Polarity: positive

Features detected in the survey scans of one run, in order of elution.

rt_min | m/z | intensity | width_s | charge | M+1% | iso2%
14.67 | 989.572 | 1.0e1 | 5 | - | - | -
14.67 | 725.397 | 1.0e1 | 3 | - | - | -
14.67 | 604.595 | 9.5e0 | 4 | - | - | -
14.68 | 550.550 | 1.6e1 | 5 | - | - | -
14.69 | 302.990 | 5.2e1 | 3 | - | - | -
14.69 | 145.961 | 2.6e1 | 11 | - | - | -
14.69 | 241.892 | 1.6e1 | 4 | - | - | -
14.69 | 616.601 | 1.1e1 | 4 | - | - | -
14.70 | 492.460 | 1.7e1 | 5 | - | - | -
14.70 | 589.426 | 1.2e1 | 3 | - | - | -
14.70 | 271.612 | 1.1e1 | 6 | - | - | -
14.70 | 689.163 | 9.1e0 | 5 | - | - | -
14.71 | 101.075 | 4.0e1 | 6 | - | - | -
14.71 | 641.127 | 1.9e1 | 8 | - | - | -
14.71 | 521.498 | 9.1e0 | 3 | - | - | -
14.71 | 468.470 | 1.8e1 | 8 | - | - | -
14.71 | 548.532 | 1.7e1 | 6 | - | - | -
14.71 | 538.541 | 1.4e1 | 6 | - | - | -
14.72 | 302.987 | 4.3e1 | 8 | - | - | -
14.72 | 485.301 | 4.2e1 | 6 | - | - | -
14.72 | 141.987 | 3.9e1 | 5 | - | - | -
14.72 | 144.991 | 2.1e1 | 8 | - | - | -
14.72 | 582.603 | 1.9e1 | 7 | - | - | -
14.72 | 520.509 | 1.5e1 | 5 | - | - | -
14.72 | 594.631 | 1.4e1 | 5 | - | - | -
14.72 | 470.476 | 1.3e1 | 8 | - | - | -
14.72 | 149.028 | 1.0e1 | 4 | - | - | -
14.73 | 506.271 | 1.9e1 | 3 | - | - | -
14.73 | 478.460 | 1.1e1 | 4 | - | - | -
14.74 | 314.290 | 4.2e1 | 4 | - | - | -
14.74 | 540.471 | 3.1e1 | 6 | - | - | -
14.74 | 672.652 | 1.2e1 | 2 | - | - | -
14.75 | 606.609 | 1.9e1 | 5 | - | - | -
14.75 | 142.995 | 1.5e1 | 3 | - | - | -
14.76 | 494.485 | 1.7e1 | 5 | - | - | -
14.76 | 634.643 | 1.5e1 | 5 | - | - | -
14.76 | 464.443 | 1.2e1 | 2 | - | - | -
14.76 | 156.995 | 1.1e1 | 6 | - | - | -
14.76 | 183.968 | 9.1e0 | 3 | - | - | -
14.76 | 448.272 | 4.7e1 | 7 | - | - | -
14.76 | 449.278 | 3.6e1 | 12 | - | - | -
14.76 | 637.325 | 2.9e1 | 8 | - | - | -
14.76 | 967.595 | 1.1e1 | 4 | - | - | -
14.77 | 186.983 | 2.5e1 | 4 | - | - | -
14.78 | 144.984 | 1.9e1 | 5 | - | - | -
14.78 | 290.618 | 1.8e1 | 8 | - | - | -
14.78 | 536.532 | 1.7e1 | 7 | - | - | -
14.78 | 304.978 | 1.6e1 | 6 | - | - | -
14.78 | 670.626 | 8.5e0 | 10 | - | - | -
14.79 | 302.991 | 2.5e1 | 5 | - | - | -
14.79 | 562.541 | 1.8e1 | 8 | - | - | -
14.79 | 270.605 | 1.3e1 | 6 | - | - | -
14.80 | 245.886 | 2.9e1 | 4 | - | - | -
14.80 | 271.106 | 2.4e1 | 4 | - | - | -
14.80 | 578.586 | 1.9e1 | 3 | - | - | -
14.80 | 540.563 | 1.8e1 | 4 | - | - | -
14.81 | 522.512 | 2.6e1 | 3 | - | - | -
14.81 | 115.973 | 2.2e1 | 10 | - | - | -
14.81 | 492.474 | 1.6e1 | 8 | - | - | -
14.81 | 482.478 | 1.6e1 | 7 | - | - | -
14.81 | 632.620 | 1.3e1 | 7 | - | - | -
14.81 | 678.701 | 1.0e1 | 6 | - | - | -
14.81 | 589.561 | 9.1e0 | 6 | - | - | -
14.82 | 314.286 | 4.6e1 | 7 | - | - | -
14.82 | 576.573 | 1.8e1 | 3 | - | - | -
14.82 | 512.531 | 1.6e1 | 5 | - | - | -
14.83 | 141.001 | 4.2e1 | 14 | - | - | -
14.83 | 969.566 | 9.2e0 | 4 | - | - | -
14.84 | 539.205 | 4.5e1 | 8 | - | - | -
14.84 | 508.487 | 2.2e1 | 6 | - | - | -
14.84 | 658.610 | 1.2e1 | 3 | - | - | -
14.85 | 505.261 | 5.3e1 | 6 | - | - | -
14.85 | 592.592 | 2.1e1 | 9 | - | - | -
14.85 | 506.482 | 1.8e1 | 4 | - | - | -
14.85 | 265.261 | 1.3e1 | 4 | - | - | -
14.86 | 580.577 | 1.6e1 | 3 | - | - | -
14.86 | 662.663 | 1.6e1 | 11 | - | - | -
14.86 | 114.021 | 1.3e1 | 7 | - | - | -
14.87 | 543.202 | 2.4e1 | 3 | - | - | -
14.87 | 239.251 | 1.2e1 | 5 | - | - | -
14.87 | 467.285 | 4.0e1 | 9 | - | - | -
14.87 | 636.637 | 2.2e1 | 9 | - | - | -
14.87 | 522.505 | 1.9e1 | 5 | - | - | -
14.87 | 566.562 | 1.8e1 | 8 | - | - | -
14.87 | 506.292 | 1.2e1 | 4 | - | - | -
14.87 | 182.194 | 1.1e1 | 13 | - | - | -
14.88 | 568.581 | 2.4e1 | 10 | - | - | -
14.88 | 620.621 | 1.8e1 | 6 | - | - | -
14.88 | 512.539 | 1.6e1 | 10 | - | - | -
14.88 | 102.132 | 1.3e1 | 7 | - | - | -
14.88 | 291.620 | 1.2e1 | 4 | - | - | -
14.89 | 311.270 | 2.7e1 | 4 | - | - | -
14.89 | 518.479 | 1.4e1 | 4 | - | - | -
14.89 | 650.681 | 1.3e1 | 5 | - | - | -
14.89 | 102.093 | 1.2e1 | 7 | - | - | -
14.90 | 550.552 | 1.9e1 | 8 | - | - | -
14.90 | 117.966 | 1.6e1 | 4 | - | - | -
14.90 | 650.661 | 1.5e1 | 4 | - | - | -
14.90 | 715.235 | 1.3e1 | 5 | - | - | -
14.90 | 478.448 | 1.3e1 | 8 | - | - | -
14.91 | 145.959 | 2.6e1 | 10 | - | - | -
14.91 | 270.105 | 2.3e1 | 6 | - | - | -
14.91 | 454.449 | 1.3e1 | 3 | - | - | -
14.92 | 182.973 | 5.1e1 | 5 | - | - | -
14.92 | 241.895 | 1.8e1 | 4 | - | - | -
14.92 | 660.653 | 1.5e1 | 9 | - | - | -
14.92 | 531.288 | 1.1e1 | 5 | - | - | -
14.92 | 614.567 | 9.1e0 | 4 | - | - | -
14.92 | 182.970 | 5.5e1 | 19 | - | - | -
14.92 | 618.611 | 1.7e1 | 4 | - | - | -
14.92 | 576.553 | 1.6e1 | 5 | - | - | -
14.92 | 498.512 | 1.4e1 | 5 | - | - | -
14.93 | 457.366 | 2.1e1 | 3 | - | - | -
14.93 | 581.588 | 1.4e1 | 4 | - | - | -
14.94 | 548.537 | 3.2e1 | 3 | - | - | -
14.95 | 564.566 | 2.1e1 | 3 | - | - | -
14.96 | 263.244 | 2.7e1 | 5 | - | - | -
14.96 | 138.981 | 2.4e1 | 3 | - | - | -
14.96 | 540.459 | 1.2e1 | 4 | - | - | -
14.96 | 555.571 | 9.1e0 | 3 | - | - | -
14.97 | 562.548 | 1.8e1 | 9 | - | - | -
14.97 | 637.320 | 1.7e1 | 11 | - | - | -
14.97 | 588.572 | 1.3e1 | 3 | - | - | -
14.97 | 281.259 | 1.3e1 | 5 | - | - | -
14.98 | 335.179 | 2.2e1 | 4 | - | - | -
14.98 | 596.623 | 1.6e1 | 4 | - | - | -
14.98 | 518.475 | 1.4e1 | 4 | - | - | -
14.98 | 336.336 | 3.5e1 | 3 | - | - | -
14.98 | 534.514 | 2.5e1 | 6 | - | - | -
14.98 | 340.170 | 1.8e1 | 3 | - | - | -
14.98 | 154.975 | 1.1e1 | 4 | - | - | -
14.98 | 103.964 | 1.1e1 | 4 | - | - | -
14.98 | 436.412 | 1.0e1 | 4 | - | - | -
14.98 | 539.539 | 9.1e0 | 8 | - | - | -
14.99 | 532.492 | 2.2e1 | 7 | - | - | -
14.99 | 283.293 | 2.1e1 | 4 | - | - | -
14.99 | 561.536 | 1.6e1 | 4 | - | - | -
14.99 | 456.464 | 1.4e1 | 4 | - | - | -
14.99 | 651.670 | 1.3e1 | 2 | - | - | -
14.99 | 381.222 | 1.2e1 | 4 | - | - | -
14.99 | 565.558 | 1.0e1 | 4 | - | - | -
15.00 | 100.015 | 4.9e1 | 10 | - | - | -
15.00 | 485.292 | 3.9e1 | 4 | - | - | -
15.00 | 141.964 | 3.3e1 | 3 | - | - | -
15.00 | 117.967 | 1.6e1 | 3 | - | - | -
15.01 | 688.688 | 1.1e1 | 4 | - | - | -
15.02 | 314.284 | 3.9e1 | 8 | - | - | -
15.02 | 567.578 | 1.4e1 | 6 | - | - | -
15.02 | 102.512 | 1.3e1 | 5 | - | - | -
15.02 | 470.474 | 1.1e1 | 6 | - | - | -
15.03 | 536.535 | 3.2e1 | 4 | - | - | -
15.03 | 241.898 | 2.3e1 | 3 | - | - | -
15.03 | 183.972 | 1.7e1 | 3 | - | - | -
15.03 | 283.299 | 1.5e1 | 5 | - | - | -
15.03 | 239.249 | 1.1e1 | 9 | - | - | -
15.03 | 156.989 | 1.0e1 | 6 | - | - | -
15.03 | 500.519 | 9.9e0 | 3 | - | - | -
15.03 | 609.295 | 2.4e1 | 3 | - | - | -
15.03 | 622.643 | 2.2e1 | 3 | - | - | -
15.03 | 526.547 | 1.7e1 | 3 | - | - | -
15.03 | 602.571 | 1.3e1 | 4 | - | - | -
15.03 | 600.582 | 9.1e0 | 4 | - | - | -
15.04 | 145.962 | 4.9e1 | 13 | - | - | -
15.04 | 524.520 | 2.5e1 | 8 | - | - | -
15.04 | 594.600 | 2.3e1 | 8 | - | - | -
15.04 | 562.557 | 2.0e1 | 4 | - | - | -
15.04 | 580.223 | 1.8e1 | 2 | - | - | -
15.04 | 582.599 | 1.5e1 | 4 | - | - | -
15.04 | 516.464 | 1.4e1 | 4 | - | - | -
15.04 | 678.693 | 1.3e1 | 6 | - | - | -
15.04 | 101.973 | 1.2e1 | 5 | - | - | -
15.04 | 692.709 | 1.0e1 | 8 | - | - | -
15.05 | 284.923 | 4.8e1 | 15 | - | - | -
15.05 | 621.283 | 2.2e1 | 4 | - | - | -
15.05 | 546.515 | 2.2e1 | 10 | - | - | -
15.05 | 540.542 | 1.7e1 | 3 | - | - | -
15.05 | 187.991 | 1.1e1 | 4 | - | - | -
15.05 | 113.517 | 1.1e1 | 7 | - | - | -
15.06 | 620.619 | 2.9e1 | 5 | - | - | -
15.06 | 628.604 | 1.5e1 | 5 | - | - | -
15.06 | 102.097 | 9.9e0 | 4 | - | - | -
15.07 | 244.895 | 1.9e1 | 7 | - | - | -
15.07 | 309.314 | 1.8e1 | 4 | - | - | -
15.07 | 687.141 | 1.6e1 | 4 | - | - | -
15.07 | 672.654 | 1.3e1 | 6 | - | - | -
15.08 | 245.892 | 4.7e1 | 10 | - | - | -
15.08 | 592.600 | 2.5e1 | 7 | - | - | -
15.08 | 582.612 | 2.1e1 | 5 | - | - | -
15.08 | 650.662 | 1.8e1 | 5 | - | - | -
15.09 | 110.023 | 2.5e1 | 15 | - | - | -
15.09 | 496.499 | 2.5e1 | 5 | - | - | -
15.09 | 146.988 | 2.5e1 | 7 | - | - | -
15.09 | 551.555 | 1.7e1 | 5 | - | - | -
15.09 | 607.613 | 1.7e1 | 5 | - | - | -
15.09 | 548.530 | 3.0e1 | 8 | - | - | -
15.09 | 562.545 | 2.6e1 | 3 | - | - | -
15.09 | 304.989 | 1.7e1 | 4 | - | - | -
15.09 | 113.522 | 1.5e1 | 9 | - | - | -
15.09 | 565.559 | 1.4e1 | 4 | - | - | -
15.09 | 291.626 | 1.0e1 | 7 | - | - | -
15.10 | 508.495 | 3.3e1 | 8 | - | - | -
15.10 | 610.641 | 1.5e1 | 4 | - | - | -
15.10 | 167.995 | 1.5e1 | 5 | - | - | -
15.10 | 581.588 | 1.3e1 | 2 | - | - | -
15.10 | 125.982 | 1.0e1 | 5 | - | - | -
15.11 | 165.999 | 3.9e1 | 13 | - | - | -
15.11 | 543.216 | 3.0e1 | 9 | - | - | -
15.11 | 291.280 | 2.5e1 | 6 | - | - | -
15.11 | 302.990 | 2.4e1 | 8 | - | - | -
15.11 | 102.132 | 1.5e1 | 6 | - | - | -
15.11 | 595.624 | 1.3e1 | 3 | - | - | -
15.11 | 621.628 | 1.2e1 | 6 | - | - | -
15.11 | 684.664 | 1.1e1 | 7 | - | - | -
15.11 | 149.034 | 1.1e1 | 3 | - | - | -
15.12 | 449.283 | 2.7e1 | 5 | - | - | -
15.12 | 553.565 | 1.9e1 | 8 | - | - | -
15.12 | 649.664 | 1.8e1 | 7 | - | - | -
15.12 | 103.960 | 1.3e1 | 6 | - | - | -
15.12 | 692.709 | 1.0e1 | 8 | - | - | -
15.13 | 467.287 | 4.2e1 | 9 | - | - | -
15.13 | 101.014 | 3.9e1 | 35 | - | - | -
15.13 | 245.889 | 3.7e1 | 6 | - | - | -
15.13 | 534.526 | 3.4e1 | 3 | - | - | -
15.13 | 114.021 | 2.7e1 | 9 | - | - | -
15.13 | 183.968 | 1.2e1 | 5 | - | - | -
15.13 | 178.997 | 1.2e1 | 3 | - | - | -
15.14 | 541.223 | 5.5e1 | 9 | - | - | -
15.14 | 144.992 | 5.3e1 | 6 | - | - | -
15.14 | 101.513 | 4.9e1 | 26 | - | - | -
15.14 | 520.501 | 2.9e1 | 8 | - | - | -
15.14 | 142.997 | 2.8e1 | 6 | - | - | -
15.14 | 576.562 | 2.4e1 | 6 | - | - | -
15.14 | 564.560 | 2.7e1 | 9 | - | - | -
15.14 | 664.693 | 2.6e1 | 6 | - | - | -
15.14 | 453.785 | 2.1e1 | 5 | - | - | -
15.14 | 103.963 | 1.4e1 | 4 | - | - | -
15.14 | 660.664 | 1.3e1 | 6 | - | - | -
15.15 | 449.277 | 3.3e1 | 9 | - | - | -
15.15 | 562.536 | 3.2e1 | 7 | - | - | -
15.15 | 338.349 | 2.7e1 | 4 | - | - | -
15.15 | 182.200 | 1.1e1 | 3 | - | - | -
15.16 | 606.609 | 3.0e1 | 13 | - | - | -
15.16 | 381.213 | 2.5e1 | 4 | - | - | -
15.16 | 313.916 | 2.4e1 | 6 | - | - | -
15.16 | 560.524 | 2.3e1 | 10 | - | - | -
15.16 | 648.661 | 2.0e1 | 4 | - | - | -
15.16 | 577.553 | 1.8e1 | 4 | - | - | -
15.16 | 302.917 | 1.4e1 | 7 | - | - | -
15.16 | 598.637 | 8.6e0 | 5 | - | - | -
15.18 | 590.578 | 3.0e1 | 8 | - | - | -
15.18 | 634.635 | 2.5e1 | 12 | - | - | -
15.18 | 494.797 | 1.7e1 | 5 | - | - | -
15.18 | 492.465 | 1.6e1 | 4 | - | - | -
15.18 | 690.719 | 8.1e0 | 6 | - | - | -
15.19 | 286.919 | 3.0e1 | 3 | - | - | -
15.19 | 510.515 | 2.9e1 | 6 | - | - | -
15.19 | 554.562 | 2.8e1 | 6 | - | - | -
15.19 | 241.895 | 2.2e1 | 4 | - | - | -
15.19 | 468.490 | 1.2e1 | 5 | - | - | -
15.19 | 124.973 | 1.1e1 | 8 | - | - | -
15.19 | 541.565 | 1.1e1 | 5 | - | - | -
15.20 | 532.500 | 2.7e1 | 12 | - | - | -
15.20 | 453.796 | 2.6e1 | 4 | - | - | -
15.20 | 632.635 | 2.3e1 | 3 | - | - | -
15.20 | 600.548 | 1.4e1 | 3 | - | - | -
15.20 | 102.515 | 1.3e1 | 4 | - | - | -
15.20 | 102.131 | 2.1e1 | 3 | - | - | -
15.20 | 644.617 | 1.6e1 | 6 | - | - | -
15.20 | 639.168 | 1.4e1 | 3 | - | - | -
15.20 | 185.994 | 1.2e1 | 7 | - | - | -
15.20 | 580.228 | 1.2e1 | 4 | - | - | -
15.21 | 540.559 | 3.0e1 | 7 | - | - | -
15.21 | 114.019 | 2.6e1 | 17 | - | - | -
15.21 | 616.596 | 2.1e1 | 8 | - | - | -
15.21 | 646.648 | 1.8e1 | 5 | - | - | -
15.21 | 241.901 | 1.8e1 | 3 | - | - | -
15.22 | 223.998 | 5.7e1 | 34 | - | - | -
15.22 | 541.217 | 4.3e1 | 6 | 1 | 36 | -
15.22 | 142.995 | 3.4e1 | 6 | - | - | -
15.23 | 580.588 | 3.4e1 | 9 | - | - | -
15.23 | 608.630 | 3.2e1 | 7 | - | - | -
15.23 | 548.537 | 3.1e1 | 5 | - | - | -
15.23 | 485.308 | 2.3e1 | 5 | - | - | -
15.23 | 102.511 | 1.6e1 | 7 | - | - | -
15.23 | 605.586 | 1.3e1 | 3 | - | - | -
15.24 | 115.974 | 5.1e1 | 5 | - | - | -
15.24 | 550.548 | 4.1e1 | 12 | - | - | -
15.24 | 606.617 | 3.7e1 | 6 | - | - | -
15.24 | 138.986 | 3.6e1 | 8 | - | - | -
15.24 | 588.554 | 2.3e1 | 3 | - | - | -
15.24 | 670.642 | 1.0e1 | 4 | - | - | -
15.25 | 496.501 | 2.7e1 | 4 | - | - | -
15.25 | 568.588 | 2.4e1 | 7 | - | - | -
15.25 | 660.657 | 2.1e1 | 4 | 1 | 54 | -
15.25 | 506.478 | 2.0e1 | 7 | - | - | -
15.25 | 523.523 | 1.5e1 | 6 | - | - | -
15.25 | 369.305 | 1.3e1 | 5 | - | - | -
15.25 | 526.541 | 3.2e1 | 7 | - | - | -
15.25 | 110.020 | 1.9e1 | 8 | - | - | -
15.25 | 544.501 | 1.3e1 | 7 | - | - | -
15.25 | 178.995 | 9.7e0 | 4 | - | - | -
15.26 | 565.566 | 2.4e1 | 3 | - | - | -
15.26 | 498.511 | 2.4e1 | 13 | - | - | -
15.26 | 675.670 | 1.6e1 | 5 | - | - | -
15.26 | 692.705 | 1.5e1 | 7 | - | - | -
15.26 | 113.520 | 1.3e1 | 10 | - | - | -
15.26 | 352.185 | 1.3e1 | 3 | - | - | -
15.27 | 608.619 | 3.4e1 | 6 | - | - | -
15.27 | 554.580 | 3.4e1 | 5 | - | - | -
15.27 | 110.025 | 2.0e1 | 12 | - | - | -
15.27 | 103.962 | 1.9e1 | 9 | - | - | -
15.27 | 590.259 | 1.8e1 | 4 | - | - | -
15.27 | 102.135 | 1.8e1 | 9 | - | - | -
15.27 | 928.276 | 9.1e0 | 4 | - | - | -
15.28 | 552.572 | 4.1e1 | 8 | - | - | -
15.28 | 578.583 | 3.3e1 | 9 | - | - | -
15.28 | 508.495 | 2.6e1 | 4 | - | - | -
15.28 | 313.921 | 2.2e1 | 6 | - | - | -
15.28 | 494.829 | 1.8e1 | 7 | - | - | -
15.28 | 555.564 | 1.2e1 | 4 | - | - | -
15.29 | 560.536 | 2.3e1 | 4 | - | - | -
15.29 | 649.652 | 1.6e1 | 9 | - | - | -
15.29 | 581.592 | 1.5e1 | 3 | - | - | -
15.29 | 495.493 | 1.2e1 | 6 | - | - | -
15.29 | 125.978 | 1.2e1 | 3 | - | - | -
15.30 | 559.147 | 5.6e1 | 5 | - | - | -
15.30 | 393.225 | 2.9e1 | 5 | - | - | -
15.30 | 615.280 | 2.3e1 | 4 | - | - | -
15.30 | 117.962 | 1.8e1 | 3 | - | - | -
15.30 | 625.275 | 1.6e1 | 4 | - | - | -
15.30 | 580.223 | 1.6e1 | 7 | - | - | -
15.31 | 145.961 | 4.1e1 | 8 | - | - | -
15.31 | 393.217 | 3.2e1 | 7 | - | - | -
15.31 | 186.987 | 4.8e1 | 18 | - | - | -
15.31 | 630.603 | 2.3e1 | 4 | - | - | -
15.31 | 616.590 | 1.9e1 | 3 | - | - | -
15.31 | 100.964 | 1.7e1 | 11 | - | - | -
15.31 | 519.163 | 1.1e1 | 4 | - | - | -
15.32 | 534.521 | 3.9e1 | 4 | - | - | -
15.32 | 566.569 | 3.6e1 | 4 | - | - | -
15.32 | 484.507 | 2.1e1 | 4 | - | - | -
15.32 | 449.266 | 2.1e1 | 4 | - | - | -
15.33 | 580.594 | 3.6e1 | 3 | - | - | -
15.33 | 596.627 | 3.2e1 | 2 | - | - | -
15.33 | 256.924 | 2.6e1 | 6 | - | - | -
15.33 | 270.289 | 2.0e1 | 6 | - | - | -
15.33 | 480.471 | 1.8e1 | 5 | - | - | -
15.33 | 677.687 | 1.6e1 | 5 | - | - | -
15.33 | 511.503 | 1.3e1 | 5 | - | - | -
15.33 | 354.950 | 1.2e1 | 6 | - | - | -
15.34 | 650.672 | 2.2e1 | 6 | - | - | -
15.34 | 609.624 | 2.1e1 | 3 | - | - | -
15.34 | 156.996 | 1.7e1 | 9 | - | - | -
15.34 | 505.275 | 1.7e1 | 4 | - | - | -
15.34 | 113.978 | 1.0e1 | 4 | - | - | -
15.35 | 508.303 | 2.4e1 | 6 | - | - | -
15.35 | 579.582 | 2.0e1 | 5 | - | - | -
15.35 | 637.671 | 1.8e1 | 5 | - | - | -
15.35 | 666.708 | 1.4e1 | 4 | - | - | -
15.35 | 183.975 | 1.4e1 | 5 | - | - | -
15.35 | 570.497 | 1.4e1 | 5 | - | - | -
15.35 | 509.496 | 1.2e1 | 12 | - | - | -
15.36 | 138.983 | 3.6e1 | 14 | - | - | -
15.36 | 558.521 | 1.8e1 | 8 | - | - | -
15.36 | 117.967 | 1.5e1 | 4 | - | - | -
15.36 | 547.511 | 1.3e1 | 8 | - | - | -
15.36 | 149.032 | 1.1e1 | 4 | - | - | -
15.36 | 146.987 | 3.5e1 | 24 | - | - | -
15.36 | 165.996 | 3.0e1 | 9 | - | - | -
15.36 | 660.645 | 2.5e1 | 4 | - | - | -
15.36 | 158.989 | 1.7e1 | 4 | - | - | -
15.36 | 718.738 | 1.7e1 | 3 | - | - | -
15.36 | 528.557 | 1.5e1 | 10 | - | - | -
15.36 | 137.973 | 1.5e1 | 7 | - | - | -
15.36 | 514.554 | 1.2e1 | 10 | - | - | -
15.37 | 338.351 | 3.3e1 | 4 | - | - | -
15.37 | 588.568 | 2.3e1 | 3 | - | - | -
15.37 | 492.464 | 1.6e1 | 4 | - | - | -
15.37 | 241.899 | 1.5e1 | 5 | - | - | -
15.37 | 457.349 | 1.4e1 | 4 | - | - | -
15.37 | 314.293 | 1.3e1 | 4 | - | - | -
15.37 | 730.750 | 9.1e0 | 4 | - | - | -
15.38 | 600.552 | 2.5e1 | 5 | - | - | -
15.38 | 662.680 | 2.3e1 | 4 | - | - | -
15.38 | 102.509 | 1.1e1 | 8 | - | - | -
15.38 | 573.507 | 1.1e1 | 4 | - | - | -
15.38 | 716.205 | 9.1e0 | 4 | - | - | -
15.39 | 562.542 | 4.3e1 | 11 | - | - | -
15.39 | 602.585 | 2.9e1 | 6 | - | - | -
15.39 | 413.338 | 2.7e1 | 6 | - | - | -
15.39 | 521.495 | 2.1e1 | 6 | - | - | -
15.40 | 511.521 | 2.1e1 | 4 | - | - | -
15.40 | 369.308 | 2.0e1 | 6 | - | - | -
15.40 | 656.616 | 1.9e1 | 8 | - | - | -
15.40 | 651.669 | 1.8e1 | 3 | - | - | -
15.40 | 527.554 | 1.5e1 | 6 | - | - | -
15.41 | 538.549 | 4.6e1 | 13 | - | - | -
15.41 | 284.925 | 3.9e1 | 3 | - | - | -
15.41 | 606.618 | 3.4e1 | 4 | - | - | -
15.41 | 609.620 | 2.0e1 | 3 | - | - | -
